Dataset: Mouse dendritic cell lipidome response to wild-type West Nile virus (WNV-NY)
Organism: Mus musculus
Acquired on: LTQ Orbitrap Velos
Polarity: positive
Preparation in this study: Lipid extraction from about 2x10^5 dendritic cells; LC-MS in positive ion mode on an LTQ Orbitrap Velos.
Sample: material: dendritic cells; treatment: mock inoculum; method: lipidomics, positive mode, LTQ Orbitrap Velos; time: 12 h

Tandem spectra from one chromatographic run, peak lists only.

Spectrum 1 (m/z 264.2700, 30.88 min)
57.076, 3 | 81.110, 8 | 95.105, 10 | 99.036, 2 | 109.121, 10 | 137.079, 4 | 139.110, 3 | 149.066, 12 | 153.173, 6 | 155.161, 4 | 163.128, 14 | 165.169, 4 | 177.128, 7 | 195.221, 3 | 223.258, 4 | 247.204, 100 | 247.914, 5

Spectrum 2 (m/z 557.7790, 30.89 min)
302.142, 8 | 323.373, 16 | 414.696, 8 | 415.866, 11 | 444.526, 12 | 473.357, 9 | 485.481, 18 | 497.515, 15 | 499.512, 27 | 501.216, 44 | 522.604, 23 | 523.425, 38 | 526.784, 20 | 529.868, 13 | 539.476, 45 | 540.640, 100 | 541.642, 22 | 544.457, 8

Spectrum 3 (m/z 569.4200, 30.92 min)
147.034, 4 | 288.227, 100 | 289.274, 5 | 311.377, 6 | 323.066, 4 | 339.310, 8 | 428.883, 12 | 453.124, 4 | 455.465, 5 | 457.322, 8 | 481.462, 4 | 513.319, 48 | 525.358, 7 | 533.457, 5 | 551.556, 25 | 552.440, 26 | 555.387, 8 | 560.262, 15

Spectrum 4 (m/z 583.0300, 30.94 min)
97.054, 4 | 114.972, 5 | 120.926, 5 | 176.180, 4 | 301.256, 22 | 301.757, 22 | 337.026, 10 | 338.031, 8 | 393.090, 19 | 394.093, 31 | 395.098, 9 | 463.037, 5 | 465.949, 4 | 470.125, 7 | 471.124, 6 | 525.184, 15 | 526.188, 100 | 527.190, 66

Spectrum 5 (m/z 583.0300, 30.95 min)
442.057, 62 | 525.244, 16 | 526.206, 100 | 527.189, 28

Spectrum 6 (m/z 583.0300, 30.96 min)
442.066, 67 | 525.294, 18 | 526.196, 100 | 527.176, 28

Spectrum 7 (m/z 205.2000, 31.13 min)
93.047, 8 | 109.079, 26 | 121.146, 71 | 135.087, 100 | 135.887, 3 | 137.091, 6 | 149.109, 84 | 163.115, 36 | 177.193, 9

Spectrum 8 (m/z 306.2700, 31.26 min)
110.127, 3 | 224.836, 4 | 306.268, 100

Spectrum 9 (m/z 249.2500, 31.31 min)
81.088, 15 | 110.111, 13 | 121.108, 16 | 122.084, 11 | 123.998, 18 | 135.101, 12 | 136.070, 56 | 137.082, 44 | 150.014, 100 | 151.169, 37 | 164.101, 34 | 165.176, 42 | 166.208, 23 | 178.192, 37 | 179.135, 43 | 192.216, 20 | 193.193, 37 | 221.261, 25

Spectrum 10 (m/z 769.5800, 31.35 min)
147.118, 20 | 151.933, 7 | 184.074, 52 | 185.076, 9 | 229.790, 7 | 254.261, 7 | 256.764, 7 | 375.174, 100 | 376.178, 69 | 403.477, 7 | 431.238, 79 | 432.241, 84 | 457.256, 6 | 487.302, 12 | 488.304, 45 | 578.214, 7 | 628.543, 32 | 685.688, 7

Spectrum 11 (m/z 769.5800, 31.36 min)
375.173, 7 | 376.181, 5 | 431.248, 20 | 432.217, 19 | 486.677, 5 | 487.362, 63 | 488.283, 100 | 488.940, 4 | 627.734, 10 | 628.574, 44 | 629.508, 3

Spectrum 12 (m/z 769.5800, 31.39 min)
375.155, 6 | 376.196, 5 | 431.222, 19 | 432.234, 20 | 487.276, 68 | 488.295, 100 | 627.925, 14 | 628.651, 40 | 629.428, 5

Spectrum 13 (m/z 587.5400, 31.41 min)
269.212, 12 | 307.275, 16 | 308.247, 14 | 312.237, 16 | 370.294, 37 | 447.417, 24 | 459.225, 18 | 479.539, 13 | 487.283, 16 | 531.161, 34 | 532.183, 13 | 552.273, 18 | 553.185, 14 | 569.568, 100 | 570.533, 47 | 571.777, 14 | 578.283, 31 | 582.781, 14

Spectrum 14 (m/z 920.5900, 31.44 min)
582.316, 4 | 637.342, 27 | 638.321, 91 | 639.323, 100

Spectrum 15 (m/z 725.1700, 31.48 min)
361.355, 14 | 362.338, 18 | 364.302, 72 | 365.307, 39 | 444.273, 31 | 583.990, 97 | 584.686, 100 | 625.678, 10 | 637.285, 10 | 655.398, 45 | 666.671, 33 | 667.558, 8 | 669.460, 13 | 684.176, 25 | 693.705, 8 | 706.504, 11 | 707.536, 36 | 716.001, 19

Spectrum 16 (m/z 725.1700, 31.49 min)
361.261, 12 | 362.214, 10 | 364.196, 45 | 365.290, 35 | 444.164, 26 | 506.367, 7 | 517.521, 7 | 583.899, 56 | 584.620, 100 | 653.545, 7 | 655.384, 26 | 656.652, 12 | 666.567, 29 | 669.330, 6 | 693.345, 13 | 706.435, 16 | 707.374, 32 | 708.402, 11

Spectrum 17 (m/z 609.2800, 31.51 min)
147.072, 3 | 193.048, 4 | 229.038, 2 | 257.023, 16 | 271.162, 5 | 297.111, 3 | 353.198, 18 | 361.106, 9 | 417.223, 2 | 497.258, 3 | 553.238, 100 | 554.340, 3 | 591.373, 2

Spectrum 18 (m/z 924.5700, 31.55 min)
288.319, 5 | 507.248, 11 | 528.431, 4 | 556.846, 5 | 578.177, 7 | 614.385, 8 | 642.357, 10 | 643.418, 100 | 668.448, 6 | 766.625, 4 | 784.276, 7 | 785.025, 7 | 797.993, 9 | 845.731, 6 | 861.755, 5 | 862.797, 7 | 870.618, 5 | 906.594, 13

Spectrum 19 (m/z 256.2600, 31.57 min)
100.118, 26 | 112.153, 46 | 116.075, 56 | 144.069, 43 | 172.108, 25 | 184.078, 57 | 196.100, 42 | 209.240, 31 | 210.915, 52 | 220.180, 54 | 236.213, 42 | 239.163, 100

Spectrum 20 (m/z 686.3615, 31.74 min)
346.091, 25 | 367.718, 27 | 405.224, 37 | 409.175, 26 | 430.085, 58 | 431.118, 56 | 496.372, 38 | 500.548, 24 | 506.289, 26 | 539.683, 32 | 544.938, 40 | 545.860, 84 | 606.897, 22 | 630.130, 42 | 650.826, 61 | 668.489, 85 | 669.596, 100 | 678.189, 28

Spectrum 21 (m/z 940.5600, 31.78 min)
566.218, 68 | 580.259, 21 | 605.810, 19 | 607.916, 28 | 622.948, 70 | 638.855, 25 | 659.198, 100 | 674.483, 19 | 718.605, 24 | 799.889, 31 | 809.038, 50 | 822.964, 87 | 884.561, 43 | 888.970, 27 | 905.491, 18 | 913.771, 16 | 922.423, 98 | 923.033, 67

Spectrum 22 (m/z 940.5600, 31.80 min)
600.346, 24 | 623.203, 48 | 630.400, 21 | 641.183, 33 | 659.460, 32 | 662.365, 21 | 712.757, 27 | 724.597, 27 | 734.343, 25 | 741.395, 33 | 799.399, 21 | 801.229, 53 | 825.253, 23 | 860.059, 28 | 863.715, 23 | 868.698, 26 | 919.124, 42 | 922.733, 100

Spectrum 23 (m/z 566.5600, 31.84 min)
163.207, 2 | 266.205, 5 | 283.303, 100 | 284.320, 95 | 285.250, 48 | 309.205, 3 | 425.408, 3 | 454.169, 2 | 457.156, 3 | 509.242, 3 | 510.288, 19 | 512.361, 2 | 523.361, 2 | 530.500, 5 | 538.108, 2

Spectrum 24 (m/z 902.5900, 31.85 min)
603.599, 19 | 621.461, 100 | 622.123, 5 | 843.588, 9 | 884.703, 12

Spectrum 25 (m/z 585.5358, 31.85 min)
219.232, 16 | 221.004, 9 | 261.023, 5 | 268.170, 3 | 304.341, 7 | 387.279, 4 | 394.123, 5 | 444.325, 100 | 445.299, 28 | 449.956, 5 | 525.604, 3 | 527.561, 4 | 529.199, 7 | 558.317, 5 | 567.548, 11 | 568.616, 9

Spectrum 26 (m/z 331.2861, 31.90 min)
109.965, 19 | 121.913, 31 | 142.854, 25 | 146.046, 22 | 164.122, 21 | 175.017, 100 | 194.161, 24 | 195.212, 27 | 227.773, 22 | 268.113, 22

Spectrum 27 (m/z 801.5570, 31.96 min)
203.158, 5 | 219.112, 100 | 504.160, 2 | 560.222, 4 | 672.436, 2 | 728.403, 8 | 783.873, 11 | 784.542, 27

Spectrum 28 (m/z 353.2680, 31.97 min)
95.074, 10 | 109.129, 22 | 135.142, 7 | 137.118, 18 | 179.212, 5 | 191.214, 17 | 193.221, 27 | 245.276, 6 | 247.286, 6 | 263.242, 12 | 281.216, 100 | 282.265, 8 | 297.106, 12 | 299.371, 6 | 308.763, 5 | 317.330, 25 | 334.329, 10 | 335.362, 68

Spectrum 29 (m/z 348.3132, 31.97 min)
109.102, 66 | 169.807, 61 | 193.777, 53 | 247.238, 81 | 258.826, 51 | 258.840, 48 | 331.262, 100

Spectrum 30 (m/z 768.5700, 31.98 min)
147.118, 6 | 184.075, 34 | 319.111, 11 | 341.309, 4 | 375.174, 100 | 431.237, 30 | 487.299, 3 | 627.535, 6

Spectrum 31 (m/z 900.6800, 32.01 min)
311.367, 39 | 413.412, 13 | 450.498, 39 | 525.080, 14 | 582.697, 20 | 596.465, 18 | 601.692, 97 | 646.608, 15 | 661.885, 14 | 675.672, 13 | 707.176, 33 | 724.909, 12 | 751.530, 12 | 757.692, 19 | 766.933, 23 | 787.688, 13 | 838.576, 20 | 883.729, 100

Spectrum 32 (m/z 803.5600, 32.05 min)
203.248, 6 | 204.250, 6 | 219.144, 100 | 220.137, 92 | 221.099, 18 | 485.422, 3 | 522.226, 7 | 561.068, 4 | 562.474, 5 | 663.143, 6 | 674.168, 4 | 728.838, 5 | 729.657, 8 | 730.488, 13 | 747.438, 3 | 784.746, 7 | 785.742, 10 | 786.526, 62

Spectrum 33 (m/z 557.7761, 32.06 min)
175.016, 3 | 189.032, 8 | 227.048, 6 | 239.048, 2 | 245.096, 8 | 257.059, 4 | 271.919, 2 | 275.112, 4 | 277.132, 2 | 283.111, 9 | 297.125, 3 | 313.122, 100 | 314.126, 17 | 327.139, 2 | 476.833, 2 | 501.148, 5 | 523.459, 4 | 540.479, 5

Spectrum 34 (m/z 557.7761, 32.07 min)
275.175, 5 | 283.227, 10 | 296.928, 5 | 313.081, 100 | 314.103, 16 | 369.315, 6 | 428.333, 4 | 469.391, 5 | 501.186, 42 | 502.327, 17 | 505.321, 5 | 522.513, 24 | 523.464, 14 | 537.395, 4 | 539.615, 21 | 540.510, 86 | 541.531, 12 | 549.062, 39

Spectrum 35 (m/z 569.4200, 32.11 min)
193.037, 2 | 287.264, 3 | 288.212, 100 | 289.098, 5 | 370.344, 2 | 429.130, 4 | 457.095, 3 | 459.146, 2 | 497.454, 16 | 509.589, 6 | 511.709, 2 | 513.292, 25 | 525.507, 2 | 533.242, 4 | 551.453, 25 | 552.532, 17 | 553.386, 2 | 560.478, 3

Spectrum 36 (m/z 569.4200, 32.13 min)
226.209, 3 | 288.268, 100 | 288.951, 3 | 401.255, 5 | 425.230, 3 | 428.812, 6 | 479.302, 2 | 497.435, 13 | 509.329, 4 | 510.692, 4 | 511.311, 3 | 513.268, 24 | 527.365, 5 | 533.437, 3 | 551.460, 21 | 552.458, 18 | 560.221, 4 | 564.189, 3

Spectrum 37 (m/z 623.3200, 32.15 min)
271.167, 6 | 272.172, 8 | 280.122, 7 | 335.190, 7 | 336.135, 12 | 337.133, 10 | 377.146, 7 | 378.173, 7 | 417.169, 30 | 433.167, 40 | 434.151, 74 | 435.165, 27 | 454.165, 7 | 509.170, 6 | 510.221, 30 | 511.203, 41 | 566.289, 38 | 567.267, 100

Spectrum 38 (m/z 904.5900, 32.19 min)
317.942, 23 | 521.688, 24 | 550.199, 20 | 563.707, 35 | 586.451, 33 | 587.452, 33 | 605.537, 65 | 622.276, 27 | 623.542, 100 | 639.438, 23 | 746.334, 25 | 769.564, 25 | 785.223, 26 | 819.514, 24 | 858.946, 20 | 860.659, 23 | 886.743, 56 | 887.718, 24

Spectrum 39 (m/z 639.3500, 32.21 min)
387.196, 2 | 393.090, 2 | 394.093, 3 | 395.094, 3 | 433.157, 3 | 526.188, 7 | 527.190, 16 | 582.250, 23 | 583.253, 100

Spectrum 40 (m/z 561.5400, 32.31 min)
245.198, 9 | 263.264, 10 | 280.255, 100 | 281.352, 5 | 282.333, 40 | 395.465, 5 | 418.344, 6 | 473.689, 8 | 489.469, 7 | 499.478, 6 | 505.314, 5 | 512.000, 6 | 517.682, 6 | 526.628, 28 | 529.532, 7 | 543.560, 33 | 544.507, 61 | 545.315, 6

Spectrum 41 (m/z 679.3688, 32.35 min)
184.065, 13 | 263.104, 7 | 323.219, 7 | 366.327, 9 | 398.253, 100 | 423.408, 12 | 447.462, 8 | 449.362, 7 | 490.482, 13 | 491.368, 17 | 520.157, 7 | 538.709, 11 | 619.452, 34 | 621.469, 18 | 635.536, 7 | 647.718, 24 | 661.704, 41 | 662.580, 24

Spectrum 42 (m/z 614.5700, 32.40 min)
97.895, 41 | 155.835, 40 | 183.150, 100 | 221.187, 46 | 231.250, 42 | 313.271, 40 | 502.244, 43 | 520.957, 50 | 559.234, 45 | 603.446, 50

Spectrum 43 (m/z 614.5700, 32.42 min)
282.306, 76 | 333.267, 30 | 358.129, 17 | 359.127, 20 | 370.246, 15 | 403.071, 14 | 473.659, 19 | 474.671, 16 | 554.551, 20 | 557.469, 21 | 558.322, 100 | 559.542, 16 | 583.084, 25 | 596.552, 41 | 597.339, 91 | 598.262, 21 | 606.993, 13 | 614.571, 91

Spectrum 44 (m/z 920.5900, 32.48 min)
282.170, 6 | 321.186, 2 | 378.446, 4 | 473.832, 8 | 556.512, 4 | 637.500, 25 | 638.332, 92 | 639.316, 100 | 640.955, 5 | 688.502, 2 | 690.645, 3 | 758.099, 3 | 848.786, 3 | 864.365, 4 | 902.682, 3 | 903.765, 3 | 904.978, 3 | 920.593, 9

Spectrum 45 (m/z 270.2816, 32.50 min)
102.120, 7 | 116.131, 2 | 150.120, 2 | 158.157, 100 | 168.188, 2 | 172.173, 6 | 176.142, 2 | 200.211, 5 | 206.127, 2 | 206.765, 5 | 210.153, 7 | 215.103, 3 | 235.144, 3 | 237.162, 3 | 241.195, 3 | 251.278, 9 | 252.293, 40 | 253.224, 19

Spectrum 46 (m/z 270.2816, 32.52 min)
97.064, 7 | 110.132, 3 | 116.104, 8 | 130.037, 5 | 144.166, 6 | 158.147, 100 | 177.121, 4 | 200.246, 5 | 214.209, 8 | 223.274, 4 | 228.264, 5 | 234.134, 7 | 235.174, 3 | 238.190, 8 | 251.260, 5 | 252.201, 51 | 253.143, 30 | 262.035, 6

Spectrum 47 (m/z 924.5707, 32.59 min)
288.360, 21 | 507.678, 21 | 550.213, 24 | 643.414, 100 | 644.100, 18 | 670.555, 18 | 734.451, 14 | 786.849, 17 | 790.289, 21 | 849.809, 18 | 863.419, 26 | 865.784, 14 | 868.782, 10 | 878.784, 14 | 890.031, 23 | 893.292, 39 | 906.207, 24 | 907.602, 10

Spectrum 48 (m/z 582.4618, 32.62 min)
283.257, 25 | 441.998, 3 | 525.217, 9 | 526.225, 57 | 527.199, 5 | 564.555, 5 | 565.470, 100

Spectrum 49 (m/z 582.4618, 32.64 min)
283.253, 24 | 441.894, 3 | 525.249, 11 | 526.221, 54 | 527.197, 4 | 565.399, 100 | 566.146, 3

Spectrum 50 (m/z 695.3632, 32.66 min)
371.946, 23 | 377.272, 13 | 403.749, 10 | 501.689, 16 | 551.351, 15 | 554.840, 18 | 597.780, 23 | 622.454, 21 | 632.720, 14 | 637.492, 100 | 639.478, 42 | 644.399, 10 | 648.849, 11 | 660.531, 65 | 677.008, 16 | 677.722, 49 | 678.486, 66 | 686.656, 11

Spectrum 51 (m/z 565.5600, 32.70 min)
215.108, 2 | 241.204, 3 | 248.255, 3 | 266.308, 3 | 271.283, 3 | 279.099, 3 | 281.329, 6 | 282.246, 52 | 283.244, 100 | 284.240, 55 | 309.308, 4 | 327.339, 2 | 335.159, 15 | 453.122, 4 | 509.167, 78 | 510.145, 3 | 547.405, 3

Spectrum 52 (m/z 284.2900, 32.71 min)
150.130, 4 | 157.152, 2 | 185.210, 2 | 213.146, 2 | 214.257, 2 | 247.272, 8 | 248.231, 12 | 249.284, 51 | 266.266, 17 | 267.298, 100 | 268.029, 4 | 284.288, 12

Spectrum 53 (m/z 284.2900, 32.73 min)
151.109, 2 | 157.143, 3 | 164.167, 2 | 165.190, 2 | 185.145, 2 | 214.270, 2 | 227.150, 2 | 247.194, 5 | 248.259, 9 | 249.233, 46 | 266.237, 14 | 267.266, 100

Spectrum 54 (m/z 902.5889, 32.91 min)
311.298, 21 | 400.052, 18 | 415.064, 22 | 470.194, 45 | 515.507, 21 | 524.396, 17 | 550.124, 100 | 550.754, 18 | 621.573, 63 | 622.705, 54 | 646.494, 12 | 653.225, 16 | 800.471, 11 | 802.671, 24 | 846.487, 73 | 862.096, 48 | 873.611, 28 | 885.757, 75

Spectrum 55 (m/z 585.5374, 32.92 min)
255.154, 12 | 304.362, 41 | 305.270, 14 | 328.913, 17 | 340.183, 22 | 430.424, 14 | 445.844, 20 | 480.533, 12 | 483.763, 19 | 515.864, 19 | 529.441, 12 | 530.621, 13 | 540.778, 13 | 549.462, 32 | 553.282, 15 | 567.377, 100 | 568.519, 92 | 574.503, 49

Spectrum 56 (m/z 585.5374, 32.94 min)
207.138, 11 | 220.221, 37 | 303.310, 24 | 304.314, 21 | 311.232, 34 | 312.322, 15 | 370.698, 16 | 375.400, 10 | 438.415, 12 | 451.306, 13 | 521.516, 17 | 525.597, 12 | 528.390, 14 | 529.225, 39 | 565.435, 11 | 567.347, 66 | 568.277, 100 | 569.047, 20

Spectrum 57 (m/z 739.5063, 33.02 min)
170.030, 3 | 219.122, 24 | 303.169, 14 | 388.304, 2 | 521.380, 100 | 721.586, 6

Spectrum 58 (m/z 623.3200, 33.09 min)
147.118, 3 | 148.121, 2 | 189.165, 1 | 190.168, 1 | 239.048, 1 | 244.999, 3 | 295.112, 1 | 296.115, 1 | 352.179, 1 | 377.095, 2 | 378.097, 2 | 379.101, 1 | 433.158, 11 | 434.160, 21 | 435.163, 10 | 510.193, 1 | 567.260, 1 | 623.322, 100

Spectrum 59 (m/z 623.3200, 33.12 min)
271.202, 4 | 272.148, 5 | 279.117, 4 | 335.205, 4 | 336.153, 6 | 337.172, 4 | 377.078, 5 | 378.093, 5 | 417.145, 22 | 433.147, 31 | 434.142, 39 | 435.120, 14 | 454.184, 4 | 510.279, 17 | 511.200, 21 | 566.252, 23 | 567.261, 62 | 623.316, 100

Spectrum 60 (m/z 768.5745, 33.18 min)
95.086, 3 | 147.118, 3 | 184.075, 51 | 311.296, 6 | 319.111, 19 | 341.308, 4 | 375.174, 100 | 431.238, 14

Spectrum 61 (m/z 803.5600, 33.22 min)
204.152, 8 | 219.105, 100 | 220.112, 98 | 221.143, 20 | 233.103, 6 | 357.660, 6 | 415.988, 9 | 455.126, 5 | 496.174, 10 | 522.224, 8 | 561.220, 6 | 618.450, 5 | 661.394, 6 | 662.751, 5 | 730.459, 24 | 785.177, 8 | 785.977, 19 | 786.624, 53

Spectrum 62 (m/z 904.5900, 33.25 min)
297.323, 41 | 489.230, 31 | 551.371, 68 | 579.197, 37 | 604.343, 31 | 605.545, 44 | 621.407, 68 | 623.561, 100 | 631.814, 34 | 649.466, 39 | 662.336, 40 | 692.457, 38 | 848.222, 66 | 868.767, 39 | 874.550, 42 | 886.527, 57 | 887.655, 41 | 895.779, 39

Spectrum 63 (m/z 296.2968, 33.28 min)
114.103, 13 | 128.051, 37 | 142.084, 39 | 149.084, 9 | 156.106, 40 | 163.127, 11 | 165.119, 8 | 170.106, 38 | 184.126, 41 | 198.204, 32 | 212.157, 43 | 226.147, 43 | 240.191, 42 | 247.189, 100 | 261.175, 11 | 265.199, 95 | 278.232, 16 | 279.211, 43

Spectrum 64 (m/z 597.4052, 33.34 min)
219.179, 100 | 339.321, 2 | 367.383, 4 | 455.176, 87 | 456.252, 9 | 457.029, 3 | 524.232, 5 | 541.309, 2 | 578.890, 2 | 579.616, 5 | 580.397, 12

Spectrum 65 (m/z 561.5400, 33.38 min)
245.221, 6 | 263.205, 17 | 267.217, 5 | 280.215, 93 | 282.351, 24 | 305.248, 10 | 421.237, 7 | 457.391, 88 | 458.434, 23 | 489.425, 6 | 501.479, 8 | 505.261, 10 | 526.531, 19 | 527.659, 9 | 531.279, 32 | 543.351, 31 | 544.481, 100 | 545.565, 7

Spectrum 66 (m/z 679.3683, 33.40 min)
177.108, 44 | 178.036, 17 | 184.012, 30 | 337.370, 10 | 398.226, 71 | 461.054, 13 | 487.335, 18 | 489.428, 12 | 520.612, 11 | 537.889, 27 | 538.932, 21 | 550.443, 22 | 619.410, 24 | 622.405, 22 | 623.399, 100 | 661.456, 34 | 662.542, 23 | 670.175, 16

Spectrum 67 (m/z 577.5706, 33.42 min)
265.273, 12 | 296.278, 22 | 296.979, 11 | 321.349, 11 | 322.258, 12 | 435.396, 9 | 436.930, 10 | 447.364, 10 | 461.316, 9 | 477.223, 10 | 505.560, 23 | 517.416, 16 | 521.184, 9 | 555.227, 19 | 559.458, 100 | 560.549, 95 | 561.329, 9 | 568.644, 17

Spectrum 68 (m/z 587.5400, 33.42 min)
90.114, 73 | 97.116, 51 | 152.006, 71 | 180.220, 55 | 181.197, 54 | 252.086, 61 | 370.175, 100 | 457.516, 62 | 477.753, 53 | 488.855, 57

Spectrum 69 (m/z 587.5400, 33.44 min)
306.167, 13 | 321.243, 12 | 370.175, 59 | 435.316, 29 | 446.950, 48 | 458.213, 17 | 478.190, 13 | 527.120, 14 | 528.558, 12 | 531.265, 78 | 537.936, 12 | 543.407, 27 | 551.643, 23 | 552.551, 14 | 555.007, 13 | 565.991, 24 | 569.615, 100 | 570.522, 54

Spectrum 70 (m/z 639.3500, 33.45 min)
147.118, 9 | 148.121, 6 | 240.052, 4 | 331.133, 13 | 337.026, 21 | 338.029, 23 | 339.032, 15 | 377.095, 5 | 393.089, 20 | 394.092, 34 | 395.095, 30 | 433.157, 5 | 470.122, 8 | 471.127, 11 | 526.186, 28 | 527.189, 64 | 582.249, 19 | 583.252, 100

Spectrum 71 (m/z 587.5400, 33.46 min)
306.175, 19 | 369.309, 22 | 370.249, 73 | 389.476, 17 | 424.911, 24 | 433.398, 22 | 435.259, 23 | 446.778, 17 | 476.934, 18 | 502.238, 14 | 529.682, 23 | 531.367, 51 | 551.275, 32 | 552.451, 28 | 555.517, 17 | 569.469, 100 | 570.397, 75 | 578.523, 27

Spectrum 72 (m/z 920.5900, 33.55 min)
282.270, 3 | 465.369, 2 | 488.425, 3 | 547.716, 3 | 552.372, 4 | 581.306, 2 | 583.320, 6 | 637.318, 30 | 638.417, 100 | 639.317, 77 | 641.612, 4 | 663.790, 4 | 679.362, 3 | 836.422, 2 | 846.434, 4 | 864.534, 6 | 903.746, 19 | 906.821, 3

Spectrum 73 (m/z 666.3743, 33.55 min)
133.087, 3 | 215.145, 3 | 223.054, 3 | 271.208, 7 | 279.117, 9 | 311.297, 16 | 335.180, 11 | 433.158, 6 | 453.126, 7 | 509.189, 41 | 565.252, 13 | 621.315, 100

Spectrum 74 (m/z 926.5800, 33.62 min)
349.178, 58 | 423.299, 48 | 476.318, 36 | 587.845, 73 | 608.519, 90 | 612.479, 45 | 628.104, 76 | 654.569, 49 | 672.400, 70 | 676.771, 35 | 694.736, 80 | 814.450, 51 | 817.533, 35 | 868.785, 55 | 870.871, 50 | 873.552, 100 | 892.610, 43 | 908.652, 58
